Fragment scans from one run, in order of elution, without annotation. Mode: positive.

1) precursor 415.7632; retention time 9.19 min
104.109 16
110.976 10
115.959 12
125.000 16
140.069 22
146.930 11
180.959 18
184.073 81
185.076 14
215.140 10
225.082 17
236.990 11
243.095 35
262.102 14
291.027 11
317.178 26
318.180 22
335.188 100
336.193 25
339.182 16
353.202 40
354.203 11

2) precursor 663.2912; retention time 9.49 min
98.985 7
107.088 7
119.089 8
121.102 9
140.066 7
159.835 8
163.129 7
180.099 12
187.163 7
203.084 8
222.996 11
229.045 7
229.152 17
263.242 9
290.998 7
337.273 100
338.281 11
339.285 10
363.251 11
410.055 8
518.109 8
622.235 8

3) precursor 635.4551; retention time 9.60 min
225.080 5
243.090 8
245.094 2
261.098 7
319.195 13
319.239 3
320.200 3
321.242 2
335.128 2
335.164 4
335.219 3
337.205 71
338.207 18
339.193 4
353.181 2
355.215 100
356.219 18
357.216 3
358.226 2
359.204 2
373.227 7
635.450 11

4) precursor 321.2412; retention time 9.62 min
97.101 28
105.069 29
109.102 33
110.975 26
111.114 23
119.087 28
121.101 34
135.116 25
147.117 43
149.132 22
161.131 39
163.146 32
167.141 20
175.148 33
179.144 19
189.162 30
213.087 25
243.092 48
245.223 42
261.100 24
319.190 28
321.237 100

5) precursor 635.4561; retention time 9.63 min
225.080 5
243.090 7
261.100 4
319.195 7
319.259 2
320.198 4
321.236 3
335.164 1
335.218 5
337.102 1
337.204 74
338.207 20
339.192 7
340.202 2
353.168 2
355.156 2
355.215 100
356.219 22
357.223 3
359.207 1
373.228 7
635.453 11

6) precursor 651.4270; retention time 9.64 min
167.035 2
215.058 2
241.051 2
251.070 1
259.061 4
260.064 2
285.092 2
331.134 1
333.167 7
334.166 2
335.166 79
336.170 20
337.170 2
351.180 7
352.179 4
353.177 100
354.180 25
355.177 17
356.180 3
357.173 3
371.187 3
372.192 2

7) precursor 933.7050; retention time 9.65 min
261.103 1
319.192 2
337.205 45
338.207 11
339.158 2
339.193 4
355.215 95
356.218 21
357.222 2
359.205 1
373.225 7
374.227 2
632.425 1
635.456 100
636.459 33
637.459 10
638.465 1
639.442 2

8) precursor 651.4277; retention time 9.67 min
167.035 2
189.006 2
215.057 1
241.051 2
259.063 3
321.239 1
331.138 2
333.167 7
334.170 5
335.166 72
336.170 16
337.170 5
338.211 1
351.182 6
352.184 4
353.177 100
354.180 23
355.178 14
356.183 3
357.173 2
371.188 3
372.191 2

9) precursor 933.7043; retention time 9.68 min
243.090 2
261.101 1
335.193 1
337.205 50
338.207 12
339.156 4
339.192 3
340.196 2
341.193 2
343.217 1
355.215 100
356.217 16
357.222 3
373.225 7
374.225 3
632.422 2
633.432 1
635.455 94
636.456 37
637.462 7
638.459 2
639.446 2

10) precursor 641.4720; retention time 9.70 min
149.131 3
163.040 4
165.089 5
179.107 4
319.223 4
335.168 7
335.241 4
336.172 4
338.209 4
339.208 4
341.199 6
343.180 4
343.221 100
344.223 28
345.199 5
345.231 5
353.175 17
354.182 4
355.215 6
359.214 6
427.354 5
605.450 5

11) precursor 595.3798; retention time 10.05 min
104.982 8
133.091 8
178.191 8
220.185 7
267.323 7
279.147 9
279.228 9
289.155 14
293.208 9
296.146 7
298.127 7
301.141 59
302.142 13
314.215 14
316.237 8
317.113 7
319.224 100
320.226 15
336.200 8
385.066 7
474.307 9
595.381 76

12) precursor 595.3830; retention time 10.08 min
137.027 12
141.129 11
149.019 15
175.076 14
179.073 11
201.112 13
248.874 11
267.162 15
285.244 18
291.194 22
293.206 41
294.210 24
301.141 85
303.184 23
319.224 100
319.270 12
320.228 44
321.238 11
375.178 12
457.213 13
506.353 15
595.384 92

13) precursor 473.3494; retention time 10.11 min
95.083 15
112.028 100
121.036 17
131.004 19
149.009 15
166.983 16
173.075 12
211.204 17
217.126 85
222.764 15
223.049 57
260.964 12
267.162 44
268.166 12
285.170 36
303.184 19
322.225 43
322.729 17
342.200 20
359.210 34
360.214 15
377.221 21

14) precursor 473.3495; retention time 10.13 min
95.090 11
112.029 100
121.033 20
132.105 11
149.008 24
217.128 33
223.048 40
224.049 15
267.165 27
278.988 13
283.129 13
285.170 18
301.137 13
303.182 39
304.192 11
322.225 65
322.734 14
341.200 10
359.209 39
359.338 11
360.213 12
449.253 11

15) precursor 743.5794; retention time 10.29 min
321.239 2
323.256 100
324.258 20
325.235 18
326.237 2
443.312 7
444.316 3

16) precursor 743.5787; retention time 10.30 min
321.238 3
323.255 100
324.259 18
325.234 20
326.239 3
333.149 1
443.312 6
444.314 1
461.317 1

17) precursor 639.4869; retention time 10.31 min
165.093 7
196.111 4
241.195 4
272.177 4
321.209 31
322.209 10
323.258 7
337.103 4
337.177 7
339.219 100
340.224 19
341.213 10
342.234 4
343.215 6
355.211 8
357.230 98
358.235 27
359.228 9
373.224 5
375.242 26
376.240 6
639.487 17

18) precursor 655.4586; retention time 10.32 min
261.221 4
265.249 3
283.266 5
285.240 6
301.143 3
335.170 8
336.179 8
337.182 87
338.184 16
339.186 8
353.191 6
353.269 3
354.199 5
355.192 100
356.195 26
357.196 7
371.187 4
373.202 6
374.205 3
378.207 5
637.457 3
655.458 9

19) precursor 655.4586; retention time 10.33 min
109.102 3
149.134 3
217.037 2
233.223 3
265.248 3
271.091 2
285.244 5
287.117 2
299.121 3
301.142 2
323.256 3
327.165 2
335.169 7
337.182 68
338.188 11
339.183 4
353.195 9
355.192 100
356.196 19
357.196 6
373.200 5
655.451 6

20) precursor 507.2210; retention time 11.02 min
98.973 12
118.051 15
135.119 11
142.026 21
147.116 11
245.221 13
249.150 12
288.959 13
309.185 11
319.191 74
332.137 11
337.204 100
338.210 25
355.216 16
377.264 14
378.268 12
401.072 13
449.240 11
455.234 12
457.225 11
505.343 17
507.217 11

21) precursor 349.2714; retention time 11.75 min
149.097 12
150.058 9
151.043 13
154.994 9
155.150 9
156.095 12
177.002 9
181.090 9
190.131 9
203.172 12
232.171 9
237.142 17
241.031 10
247.227 9
273.224 14
283.163 10
288.094 9
289.128 9
297.180 10
315.181 12
327.225 9
349.271 100

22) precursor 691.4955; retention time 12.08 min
99.082 13
134.090 10
176.075 11
177.055 10
206.052 11
261.187 11
267.905 11
315.880 11
339.227 10
341.094 10
341.303 10
351.130 11
407.151 10
410.192 13
449.085 13
494.575 11
553.178 11
558.709 11
594.081 11
645.500 12
688.314 13
691.497 100

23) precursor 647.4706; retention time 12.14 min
57.907 10
144.039 10
167.077 12
190.170 13
203.067 13
257.110 14
271.122 12
281.120 12
298.185 11
301.194 11
334.056 12
355.216 18
376.054 12
383.243 11
387.199 11
471.182 12
507.133 16
552.033 11
560.119 12
566.284 12
645.452 15
647.470 100

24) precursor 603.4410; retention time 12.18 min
165.092 14
183.909 14
236.097 12
263.908 15
264.076 12
297.245 11
323.200 11
325.293 12
327.230 17
329.269 11
331.199 12
331.228 13
335.303 11
346.982 12
389.710 12
401.121 11
414.811 13
473.156 11
488.577 11
534.930 12
557.600 13
603.440 100

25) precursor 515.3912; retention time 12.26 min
109.099 10
124.088 12
188.046 11
208.186 9
211.984 9
231.067 9
236.165 10
237.226 9
268.054 9
277.135 9
309.302 10
314.285 9
331.232 11
343.133 9
349.133 10
376.309 9
386.984 9
409.155 10
415.718 11
483.260 9
492.121 10
515.388 100

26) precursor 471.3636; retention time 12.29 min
93.068 9
109.082 10
140.068 10
140.097 10
142.118 10
155.041 9
173.094 11
203.110 10
213.073 9
261.929 10
283.104 10
285.122 11
303.242 11
306.177 10
307.187 10
311.157 11
327.031 9
327.121 10
350.178 15
431.286 12
447.162 9
471.364 100

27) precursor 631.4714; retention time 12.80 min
140.066 21
148.967 19
156.073 15
158.964 15
203.044 15
211.240 13
219.984 13
284.841 19
301.136 24
306.090 14
321.236 16
327.261 17
351.251 30
355.209 15
360.329 13
386.718 15
399.276 13
427.928 16
615.417 18
618.784 18
629.383 14
631.469 100

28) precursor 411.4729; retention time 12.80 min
110.073 42
116.989 34
129.106 33
141.004 34
158.990 33
160.977 34
169.105 33
170.994 33
172.034 35
172.987 53
175.037 33
175.998 36
177.031 47
178.975 32
189.004 38
214.254 36
238.971 39
240.267 34
242.286 45
243.288 33
345.994 35
411.473 100

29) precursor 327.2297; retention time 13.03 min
73.062 8
98.093 8
107.095 6
133.119 8
155.084 7
160.041 7
165.110 7
174.999 8
207.141 8
210.881 7
213.883 7
218.901 6
230.866 9
233.868 6
236.892 11
240.874 8
243.886 8
267.111 8
281.083 7
307.152 6
325.215 11
327.228 100

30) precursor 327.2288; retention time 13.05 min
117.959 8
120.080 8
124.088 16
133.102 10
138.097 8
143.130 8
158.026 10
187.113 9
187.223 8
192.868 10
208.201 8
214.154 8
228.143 9
233.895 10
236.899 10
241.155 8
258.195 8
261.898 12
266.027 8
271.204 9
325.210 12
327.229 100

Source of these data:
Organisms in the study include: Homo sapiens, Rattus norvegicus
Acquired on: maXis
Preparation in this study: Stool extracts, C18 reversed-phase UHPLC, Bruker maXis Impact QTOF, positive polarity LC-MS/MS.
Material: stool
Method: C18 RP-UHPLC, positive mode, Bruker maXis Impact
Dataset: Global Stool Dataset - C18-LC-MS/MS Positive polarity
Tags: Stool
